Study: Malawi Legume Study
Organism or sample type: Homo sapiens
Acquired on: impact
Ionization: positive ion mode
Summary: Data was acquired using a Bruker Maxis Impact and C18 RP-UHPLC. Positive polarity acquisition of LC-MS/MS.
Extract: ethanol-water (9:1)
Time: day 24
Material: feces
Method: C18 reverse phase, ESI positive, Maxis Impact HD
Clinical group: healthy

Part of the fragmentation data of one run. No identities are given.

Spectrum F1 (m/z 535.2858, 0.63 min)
535.2859|1.00
310.1760|0.70
517.2733|0.61
213.1234|0.21
198.1195|0.19
209.0887|0.17
311.1727|0.15
518.2295|0.14
518.2535|0.14
278.1440|0.13
181.0915|0.13
306.1444|0.12
208.1133|0.12
126.0518|0.11
519.2549|0.11
311.1965|0.11
390.9909|0.10
512.7989|0.09

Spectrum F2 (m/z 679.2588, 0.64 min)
365.1364|1.00
337.1064|0.32
366.1436|0.11
338.1142|0.07
338.1418|0.04
622.0338|0.04
557.9762|0.04
365.0617|0.04
336.9305|0.03
367.1490|0.03

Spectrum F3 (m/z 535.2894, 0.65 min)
310.1750|1.00
535.2880|0.70
213.1203|0.34
209.0943|0.28
517.2736|0.22
208.1029|0.14
180.1117|0.10
306.1345|0.09
181.1023|0.09
337.1043|0.08
312.1743|0.07
198.1190|0.07
153.8691|0.07
126.0557|0.06
407.2347|0.06
280.1307|0.06
352.1130|0.06
402.1049|0.06

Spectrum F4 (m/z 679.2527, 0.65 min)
365.1383|1.00
337.1049|0.37
366.1403|0.20
338.1094|0.14
339.1078|0.09
367.1429|0.07
255.3000|0.05
492.8368|0.05
365.0221|0.04
567.0425|0.04
570.0747|0.04
299.9167|0.04
135.1167|0.03
397.1451|0.03
213.1226|0.03

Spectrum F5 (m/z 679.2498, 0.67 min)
365.1358|1.00
337.1031|0.42
366.1417|0.28
338.1106|0.17
365.0473|0.08
365.0956|0.07
461.0440|0.06
367.1349|0.05
573.4908|0.05
381.0141|0.05
474.7267|0.04
338.0323|0.04
429.5044|0.04
577.5929|0.04
606.7847|0.04
614.1259|0.04
622.0252|0.03
147.1070|0.03

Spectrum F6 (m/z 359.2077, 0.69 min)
163.0748|1.00
163.0512|0.24
105.0328|0.22
176.1099|0.18
116.0718|0.16
254.1635|0.12
225.1597|0.11
308.1047|0.09
195.1180|0.09
168.1462|0.08
273.1636|0.08
224.7720|0.08
237.1429|0.08
215.1350|0.07
329.0107|0.07
179.0005|0.07
357.2143|0.07
357.3098|0.07

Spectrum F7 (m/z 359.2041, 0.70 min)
163.0755|1.00
116.0711|0.46
254.1597|0.38
162.1125|0.17
164.0749|0.13
218.0444|0.13
176.1098|0.13
173.0874|0.12
225.1385|0.09
124.0804|0.08
105.0349|0.07
125.0063|0.07
254.1121|0.07
271.0822|0.07
323.0877|0.07
106.0367|0.07
175.0908|0.07
97.0275|0.06

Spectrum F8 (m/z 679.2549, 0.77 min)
365.1349|1.00
337.1030|0.88
366.1364|0.31
338.1139|0.21
367.1417|0.09
465.1107|0.07
492.5743|0.07
211.0484|0.07
365.0581|0.07
428.9808|0.07
485.6961|0.07
138.0575|0.06
367.8920|0.06
622.0141|0.06
149.0607|0.06
351.9690|0.06
610.1514|0.06
197.1190|0.06

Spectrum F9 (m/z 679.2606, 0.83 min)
365.1359|1.00
337.1062|0.56
366.1383|0.16
338.1096|0.14
365.0764|0.09
367.1530|0.07
575.8864|0.05
475.1212|0.05
378.0887|0.05
451.1392|0.05
172.0103|0.04
428.9377|0.04
588.4776|0.04
345.0617|0.04
363.1593|0.04
408.0490|0.04
476.2119|0.04
337.7567|0.03

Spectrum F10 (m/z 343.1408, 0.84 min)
163.0749|1.00
105.0335|0.62
164.0801|0.26
325.0600|0.07
113.9539|0.06
285.9356|0.06
315.1549|0.06
75.0934|0.06
148.9843|0.06
298.0573|0.06
117.0714|0.06
177.1234|0.06
217.0904|0.06
327.1312|0.05
116.0681|0.05
215.0182|0.05
256.0660|0.05
266.9880|0.05

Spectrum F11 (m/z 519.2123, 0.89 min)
188.0686|1.00
205.0965|0.84
146.0600|0.37
337.1065|0.11
118.0623|0.08
144.0811|0.08
189.0776|0.07
343.0400|0.06
221.1230|0.06
247.0813|0.06
495.1170|0.06
471.6810|0.05
241.0302|0.05
130.0479|0.05
132.0776|0.05
149.0524|0.05
197.0157|0.05
256.9516|0.05

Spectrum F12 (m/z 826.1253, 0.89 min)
622.0274|1.00
205.0955|0.19
188.0678|0.18
623.0358|0.12
621.9281|0.07
540.0142|0.07
206.9665|0.07
189.0716|0.06
146.0577|0.06
413.9733|0.05
247.9341|0.04
203.0520|0.04
328.0959|0.04
624.0336|0.03
210.0525|0.03
417.1252|0.03
481.0853|0.03
495.9655|0.03

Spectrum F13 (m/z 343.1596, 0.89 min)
163.0754|1.00
105.0337|0.26
164.0776|0.12
171.1077|0.09
109.0824|0.07
188.0608|0.07
257.0707|0.05
99.0444|0.05
269.0115|0.05
190.0721|0.05
314.0105|0.05
260.1268|0.04
181.1160|0.04
191.0907|0.04
138.0580|0.04
220.0267|0.04
307.1363|0.04
309.0988|0.04

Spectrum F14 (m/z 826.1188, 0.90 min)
622.0294|1.00
188.0706|0.30
205.0950|0.28
623.0308|0.14
540.0038|0.09
146.0580|0.06
206.1001|0.06
624.0323|0.05
144.0837|0.04
189.0747|0.04
558.0102|0.03
580.9973|0.03

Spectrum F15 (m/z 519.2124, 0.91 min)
205.0964|1.00
188.0694|0.99
146.0624|0.38
206.1009|0.14
189.0707|0.12
143.0771|0.11
204.9709|0.08
205.1407|0.07
147.0629|0.06
312.0652|0.06
144.0813|0.05
249.0642|0.05
275.9095|0.05
354.0806|0.05
316.9932|0.05
132.0745|0.05
314.9735|0.04
228.0744|0.04

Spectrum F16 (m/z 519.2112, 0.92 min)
205.0969|1.00
188.0694|0.98
146.0607|0.25
206.1042|0.13
118.0630|0.10
517.2330|0.08
190.0766|0.07
159.0932|0.07
98.8630|0.06
424.9434|0.06
487.3846|0.05
110.0692|0.05
189.0747|0.05
144.0793|0.04
248.0538|0.04
160.0716|0.04
249.0638|0.04
427.1086|0.04

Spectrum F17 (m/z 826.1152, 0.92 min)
622.0269|1.00
205.0987|0.38
188.0724|0.24
623.0306|0.19
189.0762|0.12
146.0606|0.12
621.9464|0.07
540.0056|0.06
558.0210|0.05
413.9817|0.05
206.0966|0.04
247.9312|0.04
250.9108|0.03
203.0563|0.03
555.0094|0.03

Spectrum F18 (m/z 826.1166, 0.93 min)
622.0294|1.00
205.0977|0.38
188.0698|0.21
623.0274|0.16
189.0706|0.06
621.9654|0.04
558.0168|0.04
146.0637|0.04
206.1003|0.03

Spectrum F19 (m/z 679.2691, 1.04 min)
365.1338|1.00
337.1051|0.55
366.1386|0.18
365.2046|0.07
338.1120|0.06
339.1095|0.06
354.0526|0.05
460.5031|0.04
599.1938|0.04
373.0158|0.04
323.0331|0.03
336.7274|0.03
427.0946|0.03
454.0962|0.03
537.2399|0.03

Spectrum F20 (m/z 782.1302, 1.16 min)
144.0801|1.00
161.1075|0.64
145.0845|0.19
162.1118|0.14
622.0242|0.14
338.1255|0.11
452.1963|0.10
427.2098|0.08
231.0860|0.07
288.0595|0.07
667.4273|0.07
765.8093|0.07
353.8698|0.07
399.8627|0.07
458.5474|0.06
498.4134|0.06
623.0413|0.06
211.0642|0.06

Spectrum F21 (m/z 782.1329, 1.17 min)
144.0795|1.00
161.1052|0.35
622.0366|0.13
115.0559|0.09
162.0989|0.08
618.0094|0.07
623.0331|0.06
540.8735|0.06
547.9180|0.06
641.5093|0.06
145.0874|0.05
627.4188|0.05
730.7921|0.05
766.3110|0.05
247.9150|0.05
464.5024|0.05
750.0094|0.04
766.2504|0.04

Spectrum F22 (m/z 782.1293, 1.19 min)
144.0808|1.00
161.1065|0.94
622.0281|0.25
162.1125|0.23
623.0303|0.14
145.0844|0.13
564.7424|0.07
235.0791|0.05
445.2223|0.05
337.1038|0.05
496.5785|0.05
535.5110|0.04
472.5520|0.04
498.3026|0.04
598.5266|0.04
470.4932|0.04
620.0563|0.04
548.9709|0.04

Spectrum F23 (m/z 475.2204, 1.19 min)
144.0799|1.00
161.1077|0.83
354.0969|0.15
145.0820|0.12
473.2541|0.09
338.1042|0.09
315.0060|0.08
374.8378|0.08
421.0178|0.08
446.7883|0.08
190.0294|0.07
217.0826|0.07
261.0670|0.07
127.0533|0.07
148.0639|0.07
162.1189|0.07
225.0777|0.07
278.9949|0.07

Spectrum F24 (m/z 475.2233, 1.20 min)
144.0800|1.00
161.1077|0.47
145.0868|0.22
360.9558|0.06
328.0371|0.06
373.8380|0.06
204.0826|0.05
234.0636|0.05
321.0310|0.05
84.0673|0.05
162.1110|0.05
126.0343|0.05
276.0789|0.05
213.0093|0.04
220.0267|0.04
347.0794|0.04
117.0699|0.04
100.1119|0.04

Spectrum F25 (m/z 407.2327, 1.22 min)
407.2271|1.00
213.1221|0.84
126.0573|0.21
310.1741|0.20
197.1339|0.18
214.1271|0.11
195.1105|0.09
116.0686|0.06
391.3283|0.06
145.0857|0.06
213.0898|0.06
194.0340|0.05
339.0833|0.05
403.3646|0.05
357.2488|0.05
168.1215|0.05
219.1175|0.05
179.0119|0.05

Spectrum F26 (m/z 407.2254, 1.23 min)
407.2271|1.00
213.1240|0.36
310.1707|0.33
126.0555|0.11
197.1310|0.08
233.0630|0.08
142.0257|0.07
98.0595|0.06
214.1176|0.05
405.1596|0.05
145.0895|0.04
150.9900|0.04
164.9833|0.04
362.7004|0.04
149.0606|0.04
317.7859|0.04
209.1154|0.03
363.0226|0.03

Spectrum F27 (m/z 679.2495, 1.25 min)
365.1333|1.00
337.1013|0.58
366.1375|0.16
338.0974|0.08
667.3301|0.07
366.1898|0.05
163.0757|0.04
614.0275|0.04
343.0413|0.04
241.0157|0.04
494.6703|0.04
365.0508|0.04
376.9406|0.03
583.0220|0.03
611.5861|0.03
634.0030|0.03
339.1009|0.03
446.8505|0.03

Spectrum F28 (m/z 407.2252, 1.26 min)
407.2302|1.00
213.1204|0.73
310.1778|0.51
195.1139|0.28
214.1264|0.17
284.9302|0.17
169.1311|0.15
98.0616|0.14
311.1692|0.13
159.0042|0.12
149.0603|0.12
311.9824|0.11
167.1156|0.09
236.0933|0.09
196.1344|0.09
285.0614|0.09
314.8781|0.09
309.9482|0.08

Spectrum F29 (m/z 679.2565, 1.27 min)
365.1372|1.00
337.1034|0.53
366.1369|0.18
365.0505|0.11
338.1055|0.10
367.1466|0.08
337.0703|0.06
339.1237|0.05
487.8841|0.04
571.1099|0.04
508.0859|0.04
483.0179|0.04
578.9391|0.04
591.1256|0.03
479.0574|0.03
343.2196|0.03
622.0271|0.03

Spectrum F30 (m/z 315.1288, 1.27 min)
149.0590|1.00
150.0624|0.12
105.0338|0.11

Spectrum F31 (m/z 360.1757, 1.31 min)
163.0732|1.00
164.0761|0.13
105.0349|0.10
164.0578|0.10
149.0424|0.09
358.0125|0.09
151.0654|0.09
300.1742|0.08
330.0254|0.07
350.1983|0.07
199.1099|0.07
205.0003|0.07
237.0901|0.07
245.9384|0.07
333.8494|0.07
177.0049|0.06
220.0236|0.06
269.0418|0.06

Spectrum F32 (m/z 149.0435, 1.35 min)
105.0334|1.00
131.9973|0.07
122.0204|0.07
106.0367|0.06
130.0848|0.06
134.0475|0.06
82.0881|0.05
127.0005|0.05
91.0523|0.05
97.9910|0.04

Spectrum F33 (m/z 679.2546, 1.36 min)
365.1360|1.00
337.1075|0.51
366.1402|0.33
338.1064|0.14
367.1431|0.06
339.1115|0.05
182.9872|0.03
408.4499|0.03
309.1603|0.03

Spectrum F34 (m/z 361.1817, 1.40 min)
163.0740|1.00
164.0811|0.19
149.0556|0.14
148.0850|0.11
257.0348|0.09
280.9390|0.09
91.0518|0.08
351.1994|0.08
105.0441|0.08
333.4113|0.08
259.9525|0.07
289.9683|0.07
247.0250|0.06
334.8620|0.06
359.1398|0.06
103.1043|0.05
209.1576|0.05
246.9698|0.05

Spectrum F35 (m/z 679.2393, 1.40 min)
365.1354|1.00
337.1028|0.59
366.1405|0.28
338.1058|0.12
367.1462|0.10
149.0562|0.05
178.9944|0.04
552.9824|0.04
415.8703|0.04
547.9863|0.03
622.0172|0.03
632.8846|0.03
353.3845|0.03
663.9642|0.03

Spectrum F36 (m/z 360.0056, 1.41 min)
163.0730|1.00
157.0057|0.11
164.0763|0.11
331.0206|0.10
86.0632|0.09
289.0176|0.09
358.1774|0.08
298.8736|0.08
341.1784|0.08
234.0424|0.07
296.1278|0.07
215.0620|0.07
113.0937|0.07
151.0539|0.06
348.9951|0.06
170.9702|0.06
183.0362|0.06
315.8514|0.06

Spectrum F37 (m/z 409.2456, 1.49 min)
409.2405|1.00
312.1958|0.27
215.1398|0.23
213.1199|0.23
126.0555|0.18
197.1285|0.09
341.2325|0.08
336.0402|0.08
362.9772|0.07
289.0627|0.07
311.1841|0.07
341.0778|0.07
407.2308|0.06
149.0520|0.06
308.1866|0.06
109.0999|0.06
155.0812|0.06
324.7178|0.05

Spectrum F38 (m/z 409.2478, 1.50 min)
409.2432|1.00
312.1924|0.37
215.1378|0.24
213.1215|0.23
310.1738|0.21
407.2214|0.15
169.1277|0.15
313.1997|0.13
126.0537|0.10
214.1305|0.10
216.1431|0.10
223.7961|0.09
266.1194|0.09
334.1066|0.08
258.0104|0.08
355.9805|0.08
126.9678|0.07
209.0358|0.07

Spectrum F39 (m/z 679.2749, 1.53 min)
365.1377|1.00
337.1028|0.61
366.1364|0.29
338.1118|0.08
367.1409|0.08
414.5046|0.04
393.9832|0.04
336.1184|0.04
364.4146|0.04
365.0677|0.04
196.9558|0.04
403.9820|0.04
449.1639|0.04
622.0422|0.04
337.0339|0.03
543.0639|0.03
318.0134|0.03
582.0330|0.03

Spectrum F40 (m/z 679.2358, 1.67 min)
365.1353|1.00
337.1037|0.42
366.1385|0.21
338.1103|0.16
622.0158|0.05
320.0141|0.04
472.0300|0.04
320.7496|0.04
363.9497|0.04
369.1260|0.04
220.9129|0.03
309.9947|0.03
361.1629|0.03
638.8646|0.03
362.0047|0.03
583.9442|0.03
589.6047|0.03

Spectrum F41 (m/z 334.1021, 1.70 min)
149.0584|1.00
105.0332|0.15
150.0618|0.12

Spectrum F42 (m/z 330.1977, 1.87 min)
149.0597|1.00
105.0343|0.14
211.1433|0.08
110.0702|0.07
330.1932|0.07
274.1598|0.07
215.1373|0.06
86.1002|0.06
183.1495|0.06
156.0780|0.05
321.1934|0.05
294.1821|0.04
150.0653|0.04
116.0692|0.04
149.0237|0.04
157.0784|0.04
126.0532|0.03
312.2184|0.03

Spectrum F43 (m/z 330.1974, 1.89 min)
149.0580|1.00
86.0972|0.18
156.0754|0.15
150.0644|0.10
211.1422|0.08
330.1961|0.08
183.1537|0.05
274.1527|0.05
195.1154|0.05
105.0333|0.04
126.0491|0.03
225.1314|0.03

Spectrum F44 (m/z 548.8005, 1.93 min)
548.7990|1.00
337.0996|0.50
451.7332|0.15
452.2439|0.10
233.0789|0.09
355.2091|0.09
300.1558|0.08
384.1553|0.08
366.1454|0.07
412.5041|0.07
98.0484|0.06
441.0410|0.06
213.1204|0.06
288.0325|0.06
394.2309|0.06
198.1239|0.06
440.1019|0.06
105.0317|0.05

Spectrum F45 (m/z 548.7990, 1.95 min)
548.7984|1.00
337.1010|0.29
126.0562|0.28
215.0220|0.13
403.2200|0.13
451.7408|0.12
436.9907|0.11
98.0585|0.11
392.8900|0.09
195.0907|0.09
487.5511|0.09
371.0823|0.09
380.2359|0.09
501.7855|0.09
312.0833|0.08
354.6862|0.08
452.2409|0.08
167.0806|0.08

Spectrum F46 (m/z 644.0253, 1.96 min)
149.0576|1.00
131.0239|0.98
421.7456|0.95
246.9305|0.91
623.0369|0.88
285.0119|0.86
331.2334|0.81
544.2094|0.79
556.9117|0.79
602.0176|0.79
491.2012|0.65
228.9117|0.63
302.1085|0.63
327.0735|0.63
585.2468|0.63
351.1513|0.60
353.1119|0.60
491.3045|0.60

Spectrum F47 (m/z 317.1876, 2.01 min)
149.0600|1.00
150.0625|0.20
105.0350|0.10
298.6736|0.06
116.0697|0.05
275.1681|0.03
106.0370|0.03

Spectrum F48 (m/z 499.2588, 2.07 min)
499.2619|1.00
116.0649|0.18
149.0593|0.16
460.9012|0.16
449.2502|0.15
354.1647|0.14
110.0748|0.13
247.9375|0.12
226.0899|0.11
296.0706|0.11
97.0368|0.10
327.1880|0.10
383.0334|0.10
167.1194|0.10
311.1905|0.10
339.1075|0.10
440.9703|0.10
484.2305|0.10

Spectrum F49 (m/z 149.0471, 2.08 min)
105.0331|1.00
105.0102|0.11
95.8912|0.11
97.9897|0.08
116.0034|0.08
106.0384|0.06
142.8713|0.06
121.0811|0.06
124.0102|0.06

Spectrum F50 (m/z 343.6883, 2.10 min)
163.0760|1.00
105.0329|0.48
164.0751|0.21
334.6793|0.21
327.1607|0.13
173.0257|0.12
293.1587|0.12
127.0461|0.11
266.1362|0.11
305.0216|0.11
325.6753|0.11
106.0303|0.10
205.1145|0.10
87.1087|0.10
317.6631|0.10
325.1795|0.09
218.0312|0.09
166.0956|0.08

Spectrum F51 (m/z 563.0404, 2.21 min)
293.0141|1.00
294.0158|0.27
311.0306|0.13
295.0014|0.13
209.1538|0.10
156.0115|0.09
271.0346|0.08
209.1327|0.08
560.2610|0.08
334.0482|0.08
344.9947|0.07
116.0678|0.06
337.1030|0.06
182.0931|0.06
260.0948|0.05
436.7009|0.05
502.0374|0.05
540.0116|0.05

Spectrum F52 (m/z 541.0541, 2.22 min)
271.0312|1.00
156.0102|0.31
272.0333|0.13
273.0204|0.13
406.0480|0.13
337.0989|0.12
213.1248|0.11
538.9523|0.11
215.1320|0.10
281.0089|0.09
92.0446|0.09
86.0588|0.09
539.1688|0.09
467.7236|0.09
539.2752|0.09
158.0034|0.08
275.0298|0.08
199.0512|0.08

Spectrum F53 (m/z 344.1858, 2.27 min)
344.1823|1.00
163.0750|0.74
105.0348|0.22
164.0842|0.15
299.1528|0.07
137.0583|0.07
143.0506|0.06
164.0626|0.06
175.0707|0.06
235.0485|0.06
312.0710|0.05
149.0556|0.05
240.0406|0.05
144.1007|0.05
193.1189|0.05
185.9414|0.05
200.0907|0.05
299.1193|0.05

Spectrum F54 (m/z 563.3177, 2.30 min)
563.3199|1.00
409.2465|0.47
155.0818|0.40
448.2600|0.39
337.1025|0.28
127.0859|0.26
420.2647|0.16
294.1807|0.13
209.1547|0.10
252.1318|0.09
349.1859|0.08
312.1916|0.07
169.1333|0.07
209.1328|0.07
271.0521|0.07
266.1848|0.06
240.1749|0.06
449.2383|0.06

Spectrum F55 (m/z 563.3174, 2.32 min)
563.3193|1.00
409.2474|0.36
127.0867|0.34
448.2573|0.29
337.1076|0.27
155.0821|0.24
294.1800|0.16
349.1912|0.15
156.0907|0.13
468.6631|0.11
253.1241|0.09
350.2013|0.08
449.2545|0.08
252.1327|0.08
410.2485|0.08
411.2548|0.08
207.0658|0.07
270.1396|0.07

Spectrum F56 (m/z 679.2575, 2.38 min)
365.1346|1.00
337.1059|0.58
366.1509|0.17
367.1372|0.12
338.1071|0.10
371.1005|0.04
337.0644|0.04
483.0198|0.04
525.0580|0.04
510.1697|0.04
462.2285|0.03
123.0452|0.03
330.0685|0.03
537.0195|0.03
597.9540|0.03
162.0535|0.03
197.0462|0.03
208.9277|0.03

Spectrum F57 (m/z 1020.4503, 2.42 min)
213.1229|1.00
1020.4567|0.54
371.1954|0.25
874.4032|0.19
126.0524|0.19
301.1327|0.18
273.1342|0.14
204.0890|0.13
671.2980|0.11
130.0622|0.11
476.2144|0.11
504.2057|0.09
671.3375|0.09
155.0803|0.09
672.3206|0.09
290.1334|0.08
606.2585|0.08
214.1240|0.08

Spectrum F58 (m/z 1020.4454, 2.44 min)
1020.4482|1.00
213.1250|0.63
273.1367|0.27
671.3175|0.24
875.4074|0.24
874.3997|0.22
271.1456|0.20
402.1797|0.17
337.1088|0.15
605.2590|0.14
155.0819|0.14
214.1194|0.14
494.2829|0.13
472.5772|0.13
301.1277|0.12
256.1306|0.12
371.1945|0.12
687.7339|0.11

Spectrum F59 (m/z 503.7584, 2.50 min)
503.7547|1.00
116.0715|0.25
273.1299|0.19
110.0725|0.16
501.0827|0.15
399.0842|0.13
301.1385|0.13
501.5624|0.12
271.0999|0.11
501.0086|0.11
129.0617|0.10
200.1131|0.10
207.1213|0.10
249.1863|0.10
256.2225|0.10
461.9849|0.10
150.0552|0.10
374.1634|0.10

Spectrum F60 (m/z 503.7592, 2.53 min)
503.7585|1.00
235.1200|0.15
110.0674|0.14
228.1081|0.11
138.0416|0.10
301.1284|0.09
470.7467|0.09
370.1114|0.08
309.1454|0.08
355.2192|0.08
479.2494|0.08
119.0812|0.07
141.0716|0.07
286.0576|0.07
469.0602|0.07
499.4827|0.07
160.9876|0.07
306.1423|0.07

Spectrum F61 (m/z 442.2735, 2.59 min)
442.2697|1.00
206.1173|0.46
205.1364|0.16
276.2036|0.14
277.1928|0.12
294.2151|0.11
207.1190|0.08
270.8146|0.08
399.0657|0.08
247.0494|0.08
259.0661|0.07
276.8658|0.07
408.9854|0.07
130.9900|0.06
297.0921|0.06
375.0786|0.06
440.2470|0.06
119.0781|0.06

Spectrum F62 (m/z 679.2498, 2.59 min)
365.1387|1.00
337.1053|0.54
366.1398|0.26
338.1143|0.11
367.1396|0.06
474.4037|0.05
349.6611|0.05
337.0517|0.04
81.0339|0.04
541.6940|0.04
670.8277|0.04
523.2104|0.04
138.0577|0.04
112.9942|0.04
510.5770|0.03
583.3535|0.03
367.1013|0.03
338.0753|0.03

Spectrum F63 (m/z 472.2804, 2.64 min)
472.2862|1.00
206.1212|0.43
470.2247|0.20
162.0620|0.18
236.1237|0.16
371.0741|0.15
277.1855|0.14
276.2067|0.12
315.1289|0.12
353.9442|0.12
338.1125|0.12
357.1529|0.12
81.0355|0.11
207.1292|0.11
267.1190|0.11
303.0529|0.11
378.6604|0.11
163.0607|0.10

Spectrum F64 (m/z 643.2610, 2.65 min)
329.1501|1.00
315.1366|0.17
478.0111|0.14
337.1169|0.12
263.1413|0.09
496.1473|0.09
123.0401|0.09
442.0025|0.09
297.9891|0.08
330.1443|0.08
432.9836|0.08
598.7945|0.08
406.9746|0.08
378.1503|0.08
408.0669|0.08
544.1941|0.08
628.1943|0.08
421.0392|0.07

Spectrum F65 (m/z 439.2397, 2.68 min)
147.0438|1.00
292.2006|0.97
204.1013|0.65
439.2413|0.47
206.1164|0.27
293.2067|0.22
275.1724|0.19
294.2220|0.15
148.0443|0.10
205.1022|0.08
367.1699|0.06
422.1545|0.06
222.1267|0.05
75.0912|0.05
324.0884|0.05
277.1889|0.05
381.4675|0.05
221.1253|0.05

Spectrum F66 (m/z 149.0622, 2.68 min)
149.0590|1.00
105.0336|0.21
106.0361|0.02
88.0770|0.02
121.0472|0.01

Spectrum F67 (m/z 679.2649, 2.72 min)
365.1341|1.00
337.1042|0.46
366.1391|0.14
338.1049|0.08
208.0624|0.03
367.1389|0.03

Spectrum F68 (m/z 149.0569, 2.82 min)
149.0589|1.00
105.0337|0.30
132.0457|0.02
95.0502|0.02
106.0383|0.01
125.0154|0.01
130.0847|0.01
139.0394|0.01

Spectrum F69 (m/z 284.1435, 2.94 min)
147.0446|1.00
204.1002|0.13
148.0475|0.13
119.0473|0.12
183.0190|0.06
101.1079|0.06
274.0456|0.06
275.1787|0.06
199.1624|0.05
201.1320|0.05
215.0261|0.05
91.0540|0.05
100.9918|0.05
201.0557|0.05
202.9802|0.05
261.0521|0.05
274.1966|0.04
97.0639|0.04

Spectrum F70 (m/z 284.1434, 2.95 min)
147.0435|1.00
148.0471|0.15
119.0490|0.15
204.1004|0.12
112.1117|0.10
148.0260|0.09
184.0991|0.08
275.1743|0.08
201.0670|0.07
246.2383|0.07
94.8913|0.07
137.1111|0.06
135.8868|0.06
263.0840|0.06
149.0439|0.05
84.0819|0.05
120.0543|0.05
248.0066|0.05

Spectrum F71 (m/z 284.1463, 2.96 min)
147.0428|1.00
204.1010|0.26
263.0479|0.08
119.0474|0.08
148.0420|0.08
268.1263|0.07
278.2344|0.06
167.0332|0.06
214.0355|0.06
238.9896|0.05
184.1337|0.05
91.0512|0.05
213.1740|0.05
267.1605|0.05
138.0882|0.05
192.0947|0.04
275.1695|0.04
167.0679|0.04

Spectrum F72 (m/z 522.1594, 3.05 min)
177.0545|1.00
178.0580|0.14
345.1107|0.13
145.0276|0.13
441.2020|0.07
265.1547|0.06
117.0342|0.05
346.1191|0.05
248.1301|0.04
149.0595|0.03

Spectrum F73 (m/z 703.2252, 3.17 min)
571.1786|1.00
409.1281|0.70
410.1329|0.29
391.1183|0.24
572.1976|0.21
572.1807|0.19
411.1354|0.09
337.1082|0.09
644.0098|0.08
319.0936|0.08
441.0988|0.07
237.0496|0.07
392.1285|0.07
644.8195|0.07
572.0204|0.07
377.0899|0.06
396.0368|0.06
541.1612|0.06

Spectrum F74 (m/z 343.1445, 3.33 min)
163.0748|1.00
105.0342|0.20
164.0803|0.11
163.1192|0.04
98.0679|0.04
228.9975|0.04
305.0530|0.04
165.0793|0.04
122.0953|0.03
116.0660|0.03
165.1299|0.03
279.0981|0.03
192.1313|0.03
324.2101|0.03
